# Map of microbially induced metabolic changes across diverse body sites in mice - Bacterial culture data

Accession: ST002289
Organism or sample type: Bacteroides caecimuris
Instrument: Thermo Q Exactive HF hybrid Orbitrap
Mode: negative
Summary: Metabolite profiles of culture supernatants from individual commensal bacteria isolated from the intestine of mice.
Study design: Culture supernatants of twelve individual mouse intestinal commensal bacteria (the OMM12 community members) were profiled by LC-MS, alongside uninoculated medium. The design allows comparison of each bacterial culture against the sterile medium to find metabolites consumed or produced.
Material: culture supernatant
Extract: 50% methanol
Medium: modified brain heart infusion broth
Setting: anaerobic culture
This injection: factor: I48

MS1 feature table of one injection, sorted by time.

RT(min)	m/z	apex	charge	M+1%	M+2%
4.07	249.807	6.8e4	-	-	-
4.07	243.819	1.7e4	-	-	-
4.08	227.103	9.2e4	1	12	-
4.08	114.979	2.8e4	-	-	-
4.08	314.134	1.3e4	-	-	-
4.09	195.811	4.3e4	-	-	-
4.09	107.025	4.2e4	-	-	-
4.09	127.003	2.4e4	-	-	-
4.09	323.087	2.2e4	-	-	-
4.09	242.990	2.0e4	-	-	-
4.10	241.972	6.7e4	-	-	-
4.10	134.864	5.0e4	-	-	-
4.10	400.108	4.4e4	1	15	-
4.10	258.953	3.7e4	-	-	-
4.10	201.087	3.0e4	-	-	-
4.10	304.959	1.9e4	-	-	-
4.10	188.056	1.8e4	-	-	-
4.10	155.865	1.4e4	-	-	-
4.10	343.113	1.4e4	-	-	-
4.11	275.844	1.2e5	-	-	-
4.11	200.019	1.2e5	1	7	-
4.11	61.988	1.2e5	-	-	-
4.11	277.841	1.1e5	-	-	-
4.11	132.867	9.4e4	-	-	-
4.11	155.951	6.6e4	-	-	-
4.11	301.936	5.5e4	-	-	-
4.11	226.829	5.4e4	-	-	-
4.11	226.801	5.4e4	-	-	-
4.11	89.040	5.0e4	-	-	-
4.11	268.969	3.9e4	-	-	-
4.11	330.938	3.7e4	-	-	-
4.11	134.865	3.4e4	-	-	-
4.11	470.212	3.2e4	1	22	-
4.11	226.799	3.0e4	-	-	-
4.11	161.008	3.0e4	-	-	-
4.11	153.868	2.9e4	-	-	-
4.11	279.838	2.9e4	-	-	-
4.11	222.001	2.7e4	-	-	-
4.11	296.069	2.5e4	-	-	-
4.11	174.958	2.3e4	-	-	-
4.11	168.066	2.2e4	-	-	-
4.11	282.915	2.0e4	-	-	-
4.11	215.928	1.9e4	-	-	-
4.11	287.745	1.9e4	-	-	-
4.11	212.055	1.8e4	-	-	-
4.11	150.980	1.7e4	-	-	-
4.11	198.964	1.7e4	-	-	-
4.11	390.178	1.7e4	-	-	-
4.11	357.092	1.5e4	-	-	-
4.11	170.938	1.3e4	-	-	-
4.13	260.933	7.5e4	-	-	-
4.13	172.961	7.3e4	-	-	-
4.13	212.038	7.0e4	-	-	-
4.13	198.022	4.0e4	-	-	-
4.13	255.821	3.2e4	-	-	-
4.13	228.797	2.6e4	-	-	-
4.13	118.926	2.2e4	-	-	-
4.13	199.977	1.8e4	-	-	-
4.13	351.706	1.8e4	-	-	-
4.13	152.959	1.6e4	-	-	-
4.13	309.173	1.6e4	-	-	-
4.13	273.910	1.6e4	-	-	-
4.13	256.908	1.5e4	-	-	-
4.13	439.218	1.5e4	-	-	-
4.13	176.925	1.5e4	-	-	-
4.13	233.902	1.4e4	-	-	-
4.14	289.742	2.2e4	-	-	-
4.14	380.712	1.5e4	-	-	-
4.15	82.954	9.5e4	-	-	-
4.15	222.076	7.4e4	1	11	-
4.15	328.929	1.6e4	-	-	-
4.16	117.928	8.5e4	-	-	-
4.16	201.801	6.8e4	-	-	-
4.16	249.807	5.3e4	-	-	-
4.16	257.818	3.5e4	-	-	-
4.16	193.815	3.4e4	-	-	-
4.16	298.850	3.4e4	-	-	-
4.16	84.951	2.9e4	-	-	-
4.16	299.113	2.8e4	-	-	-
4.16	293.178	2.6e4	-	-	-
4.16	197.092	2.5e4	-	-	-
4.16	390.868	2.0e4	-	-	-
4.16	300.847	1.9e4	-	-	-
4.16	341.893	1.6e4	-	-	-
4.16	179.879	1.4e4	-	-	-
4.17	266.825	2.4e4	-	-	-
4.17	339.896	1.7e4	-	-	-
4.18	89.009	5.0e4	-	-	-
4.18	213.087	3.7e4	-	-	-
4.18	327.082	2.1e4	-	-	-
4.18	323.048	2.1e4	-	-	-
4.18	303.919	2.0e4	-	-	-
4.18	242.854	2.0e4	-	-	-
4.19	265.147	4.8e4	1	12	-
4.19	328.186	3.3e4	1	17	-
4.19	301.066	3.0e4	-	-	-
4.19	321.856	1.9e4	-	-	-
4.20	191.049	8.5e4	-	-	-
4.20	148.043	6.6e4	-	-	-
4.22	217.029	7.6e4	-	-	-
